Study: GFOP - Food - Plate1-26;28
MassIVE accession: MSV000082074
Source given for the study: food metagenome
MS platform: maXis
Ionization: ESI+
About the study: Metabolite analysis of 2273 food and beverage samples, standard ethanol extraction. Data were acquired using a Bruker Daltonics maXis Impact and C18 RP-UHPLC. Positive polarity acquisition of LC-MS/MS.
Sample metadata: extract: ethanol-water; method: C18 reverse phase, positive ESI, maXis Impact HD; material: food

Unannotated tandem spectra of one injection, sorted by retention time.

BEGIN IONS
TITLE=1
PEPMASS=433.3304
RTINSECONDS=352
145.0983 6
147.1128 9
173.1295 6
216.9789 5
253.1936 48
254.1940 10
260.9647 5
271.2042 100
272.2049 23
288.9794 5
289.2135 5
329.0264 7
433.3321 10
END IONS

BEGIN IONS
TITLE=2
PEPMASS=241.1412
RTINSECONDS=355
109.0625 2
123.0416 2
124.0504 2
137.0587 2
138.0628 2
139.0363 2
140.0440 7
141.0525 11
151.0363 3
151.0741 2
152.0441 8
153.0510 3
155.0315 24
155.0664 2
165.0532 6
166.0590 7
167.0311 6
168.0413 5
169.0475 28
170.0547 37
171.0567 4
179.0688 3
183.0625 74
184.0690 7
197.0791 22
211.0928 5
225.1095 2
241.1412 100
END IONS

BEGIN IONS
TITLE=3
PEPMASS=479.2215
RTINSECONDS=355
147.1151 6
182.0302 9
191.0347 4
201.0049 11
213.1585 4
219.0154 12
237.0248 7
241.1405 9
242.0510 6
253.1925 23
254.1954 8
261.0259 16
263.0568 24
271.2034 7
272.0634 34
272.2099 4
279.0364 14
297.0298 5
345.0472 11
363.0589 23
364.0658 5
381.0688 15
423.0800 100
424.0833 20
425.0882 4
441.0898 35
442.0934 6
479.2223 47
END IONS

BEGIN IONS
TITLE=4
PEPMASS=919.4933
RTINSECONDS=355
85.0269 2
91.0375 1
125.0941 1
127.0363 2
145.0471 12
163.0577 17
164.0615 1
229.1931 1
253.1924 5
271.2036 29
272.2070 6
283.2400 3
289.2143 19
290.2176 3
301.2511 2
325.1112 3
379.2985 1
397.3089 10
398.3116 3
415.3195 16
416.3228 4
433.3304 100
434.3336 30
435.3383 5
451.2680 2
595.3840 34
596.3872 13
597.3881 3
END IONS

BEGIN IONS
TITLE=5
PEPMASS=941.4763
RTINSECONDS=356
145.0465 6
146.0513 1
163.0578 8
164.0619 1
271.2036 4
272.0639 2
272.2078 2
289.2141 3
290.2164 2
325.1097 2
397.3091 2
398.3129 2
415.3203 2
416.3233 2
423.0796 3
433.3302 13
434.3336 15
435.3356 4
479.2219 33
479.7221 17
480.2247 7
480.7256 2
596.3881 3
938.4663 14
938.9666 15
939.4686 10
939.9706 4
941.4736 100
END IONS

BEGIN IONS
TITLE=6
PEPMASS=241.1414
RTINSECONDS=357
110.0706 3
123.0399 4
124.0495 3
127.0351 3
138.0658 4
139.0361 4
140.0440 7
141.0515 12
152.0430 12
153.0531 4
155.0312 22
156.0361 3
165.0527 8
165.0878 3
166.0584 6
167.0322 7
168.0389 7
169.0469 30
170.0547 39
171.0602 2
179.0708 3
183.0627 73
184.0680 8
197.0780 21
198.0807 2
211.0945 6
225.1064 2
241.1407 100
END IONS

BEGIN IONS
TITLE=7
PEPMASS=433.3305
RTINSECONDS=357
95.0846 2
97.0631 2
105.0657 1
107.0803 1
125.0935 4
131.0804 1
143.0841 3
145.1004 4
147.1144 14
148.1184 1
159.1151 1
171.1141 3
172.1249 1
173.1307 9
174.1343 2
175.1437 1
185.1315 2
227.1762 1
253.1925 53
254.1956 14
255.1987 2
271.2030 100
272.2074 20
273.2081 2
283.2375 3
289.2117 7
290.2169 1
433.3297 5
END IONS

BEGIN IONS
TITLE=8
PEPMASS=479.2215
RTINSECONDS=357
142.9994 4
147.1122 8
158.9944 4
182.0314 8
191.0322 8
201.0048 14
219.0141 12
237.0269 5
242.0495 4
253.1916 22
254.1971 7
261.0268 10
263.0592 25
271.2034 7
272.0634 26
272.2055 5
273.0683 4
279.0353 10
345.0508 15
363.0590 27
364.0683 5
381.0701 11
423.0786 100
424.0822 17
441.0901 33
442.0921 8
443.0963 4
479.2218 43
END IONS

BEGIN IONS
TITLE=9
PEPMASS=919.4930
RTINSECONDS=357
85.0266 2
91.0374 2
125.0953 1
127.0366 2
145.0472 13
163.0580 17
229.1904 1
253.1922 5
271.2039 35
272.2064 6
283.2410 2
289.2139 19
290.2191 5
301.2508 3
325.1098 3
379.2955 1
397.3097 10
398.3138 3
415.3195 15
416.3219 4
433.2599 3
433.3298 100
434.3337 29
435.3378 5
451.2664 1
595.3843 32
596.3868 10
597.3895 3
END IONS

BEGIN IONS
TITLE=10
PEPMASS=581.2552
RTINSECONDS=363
85.0263 9
102.9650 19
107.0822 8
145.0127 8
147.1139 8
158.9928 10
161.1290 22
191.0346 8
212.0410 16
253.1915 11
255.2064 13
261.0260 8
271.2013 13
272.0657 12
273.2157 24
279.0362 11
284.0616 41
303.0341 11
315.0342 10
321.0432 8
344.0741 8
365.0871 15
374.0931 40
397.3093 9
423.0794 17
424.0808 8
465.0945 7
581.2521 100
END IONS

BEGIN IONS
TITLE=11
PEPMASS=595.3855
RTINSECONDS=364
125.0955 10
145.0134 4
145.0308 4
145.0988 5
147.1144 9
161.1285 4
173.1322 11
183.9941 3
199.1454 4
201.1620 4
229.1939 4
253.1927 85
254.1960 15
255.2031 6
271.2034 100
272.2073 22
283.2419 6
289.2159 12
290.2202 3
379.3015 3
415.3188 3
433.2582 93
433.3321 10
434.2593 27
434.3323 4
451.2693 11
595.3817 17
END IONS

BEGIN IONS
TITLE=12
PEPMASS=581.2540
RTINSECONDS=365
161.1301 4
182.0312 4
203.0344 3
212.0430 13
219.0161 5
221.0475 5
253.1934 10
254.0540 4
261.0253 8
271.2043 7
279.0348 3
283.2406 3
284.0636 47
285.0665 4
293.0684 5
303.0352 5
321.0455 5
344.0836 8
363.0580 4
365.0914 10
374.0961 46
375.0964 6
379.2975 3
397.3113 3
405.0680 3
423.0788 8
465.0906 7
581.2529 100
END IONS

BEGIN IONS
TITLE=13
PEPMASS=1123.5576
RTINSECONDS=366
127.0367 4
145.0474 4
169.0468 3
187.0574 10
205.0685 47
206.0712 4
229.1922 2
247.2035 1
253.1929 5
271.2039 37
272.2069 7
283.2408 4
289.2148 18
290.2179 3
301.2502 3
367.1220 5
397.3091 11
398.3119 3
415.3200 19
416.3235 5
433.2589 5
433.3307 100
434.3340 27
435.3354 4
451.2683 3
595.3845 84
596.3879 29
597.3906 6
END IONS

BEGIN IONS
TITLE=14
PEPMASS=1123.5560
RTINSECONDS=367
127.0366 4
145.0464 4
169.0466 3
187.0577 10
205.0681 43
206.0708 3
229.1936 2
253.1924 5
271.2035 38
272.2080 8
283.2398 4
289.2145 20
290.2183 3
301.2497 3
367.1210 4
397.3085 11
398.3127 5
415.3195 20
416.3235 5
433.2585 4
433.3302 100
434.3338 27
435.3371 3
451.2658 2
577.3729 2
595.3841 82
596.3870 27
597.3898 6
END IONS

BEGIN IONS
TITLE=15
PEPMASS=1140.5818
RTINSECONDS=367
85.0275 2
109.0278 3
125.0935 2
127.0360 8
136.0737 6
145.0454 9
169.0460 10
187.0564 15
188.0616 3
205.0682 100
206.0721 7
271.0828 2
271.2031 8
272.2051 2
289.2139 8
331.1024 2
367.1232 9
368.1291 2
397.3137 4
415.3180 8
416.3208 3
433.3304 51
434.3337 16
435.3410 3
581.2504 6
595.3826 16
596.3826 5
637.3890 2
END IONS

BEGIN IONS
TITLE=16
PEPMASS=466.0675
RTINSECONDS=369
73.0092 9
79.0523 2
81.0677 2
99.0242 3
100.0371 4
102.9651 100
103.9717 15
104.9605 8
104.9782 2
105.9669 2
111.0237 48
112.0269 8
113.0198 3
118.9972 2
126.0502 2
145.0107 15
146.0131 4
164.0673 2
165.0756 5
198.0563 2
END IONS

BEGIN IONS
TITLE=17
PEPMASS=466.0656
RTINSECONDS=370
67.0532 4
73.0110 8
79.0518 6
99.0246 5
100.0356 6
102.9648 100
103.9715 21
104.9614 10
111.0241 41
112.0203 6
142.9965 5
145.0096 17
146.0118 4
158.0257 6
END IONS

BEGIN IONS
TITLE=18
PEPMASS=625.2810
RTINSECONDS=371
191.0376 1
255.2096 2
263.0582 9
279.0362 2
323.0816 5
331.9480 1
344.0872 2
351.9593 1
363.0586 2
393.9687 3
395.9644 1
413.9763 2
415.9681 2
423.0788 4
426.1210 2
455.9857 3
475.9953 4
477.9873 6
525.1114 2
540.0052 16
541.0050 3
543.1191 2
558.0170 6
585.1335 7
586.1345 2
622.0284 100
623.0319 26
625.2796 17
END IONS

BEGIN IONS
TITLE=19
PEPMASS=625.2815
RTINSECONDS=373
287.9465 1
291.9374 1
331.9509 2
351.9619 2
393.9695 2
413.9767 2
415.9706 3
455.9896 3
457.9834 1
475.9941 3
477.9866 6
540.0046 13
541.0109 2
558.0167 5
622.0288 100
623.0306 22
625.2810 2
END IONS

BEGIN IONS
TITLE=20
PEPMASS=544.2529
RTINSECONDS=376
85.0283 7
161.0291 7
182.0358 7
191.0360 10
201.0040 9
219.0143 15
242.0511 48
251.0561 12
255.2095 16
256.2139 7
261.0271 30
263.0590 28
272.0624 8
279.0373 28
285.2554 7
321.0480 11
345.0473 12
345.0933 11
363.0587 35
364.0616 9
381.0662 17
381.3130 7
423.0808 100
424.0811 17
441.0913 37
442.0949 7
525.1129 12
544.2534 56
END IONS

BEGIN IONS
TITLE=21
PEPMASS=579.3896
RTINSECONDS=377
85.0269 1
97.0258 2
109.0268 1
111.0233 1
115.0722 1
127.0365 3
135.1127 1
145.0477 4
145.0968 3
147.1145 5
159.1148 2
161.1298 23
162.1324 5
173.1297 2
199.1477 1
255.2086 39
256.2119 10
273.2195 100
274.2231 21
275.2246 2
285.2571 2
399.3263 2
417.3346 31
418.3381 14
419.3376 1
435.2759 8
436.2764 3
579.3916 4
END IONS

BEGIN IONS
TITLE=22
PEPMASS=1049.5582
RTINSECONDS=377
85.0269 14
86.0984 4
111.0409 5
127.0355 6
129.0518 56
136.0720 9
145.0459 21
147.0625 100
148.0650 9
163.0578 28
255.0856 18
255.2104 8
273.0947 15
273.2187 29
274.2239 8
309.1160 43
310.1207 11
325.1111 8
399.3266 16
400.3296 6
417.3353 98
418.3399 31
435.2748 7
436.2744 7
579.3887 24
580.3943 12
581.3391 4
725.4422 9
END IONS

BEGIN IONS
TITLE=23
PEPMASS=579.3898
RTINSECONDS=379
85.0279 3
97.0278 3
115.0734 5
135.1132 2
142.9977 2
145.0444 4
145.1002 5
147.1138 4
151.1138 3
159.1114 3
161.1299 33
162.1326 3
163.1116 3
173.1331 3
187.1498 2
199.1418 2
253.1945 3
255.2081 30
256.2134 8
271.2022 3
273.2191 100
274.2232 29
417.3355 37
418.3380 14
419.3408 3
433.2606 5
435.2746 3
579.3855 3
END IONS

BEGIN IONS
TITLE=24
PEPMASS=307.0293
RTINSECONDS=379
73.0092 11
79.0533 28
85.0083 9
86.9884 25
97.0091 23
98.0150 9
99.0244 60
102.9653 31
105.0685 8
109.0082 12
110.0145 10
111.0240 95
112.0293 9
113.0395 29
115.9726 21
116.9803 16
120.9755 46
127.0183 8
128.9799 100
129.0335 12
130.9960 30
137.0387 13
142.9953 90
144.0033 86
145.0097 16
150.0454 9
151.0539 10
161.0059 86
END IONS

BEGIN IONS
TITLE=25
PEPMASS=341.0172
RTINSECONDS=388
73.0095 7
79.0529 3
97.0086 2
99.0238 6
101.0394 2
111.0240 12
112.0320 7
113.0397 100
114.0429 6
115.0353 3
116.9803 1
118.9956 2
128.0262 1
129.0350 2
130.0429 5
130.9941 1
142.9958 5
144.0028 2
145.0112 16
146.0157 1
161.0061 7
162.0136 1
163.0222 3
171.0818 1
176.9839 6
177.9894 1
192.9784 1
194.9938 2
END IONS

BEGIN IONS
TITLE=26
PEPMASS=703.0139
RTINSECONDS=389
216.9748 15
248.9476 100
249.9517 9
250.9440 19
257.0082 11
258.0194 3
266.9599 4
280.9142 4
321.9536 5
362.9984 93
364.0007 22
364.9955 14
END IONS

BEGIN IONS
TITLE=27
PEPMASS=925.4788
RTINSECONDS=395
97.0289 2
127.0379 2
136.0744 5
145.0474 4
163.0565 9
273.2229 3
326.1114 2
399.3278 5
400.3272 6
417.3337 4
418.3417 3
471.2210 3
922.0043 7
922.9878 2
925.4798 100
END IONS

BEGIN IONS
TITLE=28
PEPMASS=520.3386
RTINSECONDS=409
86.0948 5
104.1047 21
124.9974 8
166.0612 2
184.0707 100
185.0739 7
258.1071 3
337.2719 3
502.3265 4
503.3315 1
520.3387 20
END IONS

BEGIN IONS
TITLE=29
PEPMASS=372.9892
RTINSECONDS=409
99.0260 6
101.0406 5
102.0478 5
111.0233 19
112.0320 11
113.0396 57
114.0440 5
129.0346 5
130.0391 12
142.9944 4
144.0025 8
145.0112 100
146.0172 8
147.0113 5
161.0079 12
176.9843 18
193.9871 7
194.9959 10
203.0501 6
END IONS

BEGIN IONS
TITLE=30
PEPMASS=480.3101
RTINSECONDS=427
155.0107 5
308.2912 21
309.2935 5
339.2878 100
340.2917 26
END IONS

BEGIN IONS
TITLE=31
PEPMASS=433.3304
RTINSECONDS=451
107.0838 2
125.0935 8
133.0985 1
135.1145 1
143.0833 1
145.0990 6
147.1143 11
148.1170 1
157.0972 1
159.1138 3
161.1300 1
171.1145 2
173.1299 8
174.1335 1
185.1298 1
186.1368 1
197.1312 1
211.1458 1
213.1607 1
253.1930 50
254.1960 13
271.2036 100
272.2071 22
273.2097 2
283.2402 2
289.2140 7
290.2192 2
433.3295 6
END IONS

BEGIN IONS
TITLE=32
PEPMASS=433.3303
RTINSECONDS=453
105.0673 1
107.0836 2
121.0987 1
125.0940 5
133.0990 1
135.1140 1
143.0827 2
145.0986 6
147.1143 12
148.1179 2
157.0991 1
159.1146 3
161.1302 2
171.1142 2
173.1300 8
185.1301 1
197.1293 1
211.1454 1
253.1927 59
254.1963 13
255.2007 1
271.2034 100
272.2070 23
273.2097 2
283.2400 2
289.2137 7
290.2176 2
433.3297 4
END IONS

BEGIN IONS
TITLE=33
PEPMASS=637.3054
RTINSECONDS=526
147.1143 7
239.0470 8
295.1064 7
337.0223 25
338.0251 7
393.0867 40
394.0882 13
469.1208 5
470.1239 4
525.1815 35
526.1805 11
581.2421 100
582.2462 44
583.2554 5
637.3053 46
END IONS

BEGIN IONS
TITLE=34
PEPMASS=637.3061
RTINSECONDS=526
147.1131 9
163.0156 3
181.0229 2
189.1591 2
239.0446 7
240.0488 4
295.1037 3
337.0223 32
338.0284 4
393.0848 38
394.0890 9
469.1180 8
525.1803 31
526.1827 11
581.2437 100
582.2449 41
583.2439 5
637.3068 41
END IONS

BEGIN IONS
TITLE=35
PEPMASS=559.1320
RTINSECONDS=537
223.0622 8
224.0636 5
225.0441 6
225.0600 9
227.0382 4
285.0378 5
287.0071 5
299.0600 5
302.0582 4
355.0684 5
356.0690 3
357.0700 17
358.0666 8
373.0944 3
559.1293 100
END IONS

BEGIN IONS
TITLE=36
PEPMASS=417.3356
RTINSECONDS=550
107.0833 5
109.1009 4
119.0825 4
121.0995 4
135.1137 5
147.1147 17
149.1285 5
159.1165 6
161.1298 100
162.1340 12
163.1099 4
173.1301 4
184.8850 4
199.1478 4
227.1773 4
255.2078 52
256.2100 15
273.2190 98
274.2243 21
399.3102 4
417.3356 8
END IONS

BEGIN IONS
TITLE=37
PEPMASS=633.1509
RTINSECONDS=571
149.0417 4
223.0616 9
224.0623 7
225.0537 8
267.0006 5
268.9931 4
281.0470 5
282.0489 6
283.0518 4
285.0081 6
286.0112 4
287.0045 6
299.0610 6
300.0590 9
301.0556 5
343.0180 5
355.0713 13
356.0692 11
357.0334 4
357.0655 20
358.0715 3
361.0227 6
371.0999 4
373.0980 4
633.1494 100
END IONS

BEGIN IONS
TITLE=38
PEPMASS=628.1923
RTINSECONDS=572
73.0456 9
149.0415 10
207.0282 16
223.0614 48
224.0603 8
225.0392 27
226.0386 9
266.9961 18
281.0480 22
282.0476 6
285.0069 36
286.0098 5
297.0799 9
299.0601 34
300.0598 6
301.0599 10
341.0143 11
342.0180 8
355.0693 100
356.0682 29
357.0632 26
358.0541 10
359.0237 18
360.0242 8
371.1005 22
372.1050 6
373.0843 5
429.0844 7
END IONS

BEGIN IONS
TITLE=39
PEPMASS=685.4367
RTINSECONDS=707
158.9626 1
216.9156 2
685.4371 100
END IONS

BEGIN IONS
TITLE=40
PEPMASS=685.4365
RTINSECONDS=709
158.9613 2
216.9195 3
670.7866 3
671.4523 2
683.4504 2
685.4351 100
END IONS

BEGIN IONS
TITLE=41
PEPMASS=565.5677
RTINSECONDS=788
90.9759 4
158.9622 14
184.8885 4
226.9483 16
281.2927 13
282.2771 100
283.2792 15
299.3038 18
300.3089 4
309.3264 11
310.3089 77
311.3117 22
327.3359 13
328.3405 8
563.3710 2
565.5667 8
END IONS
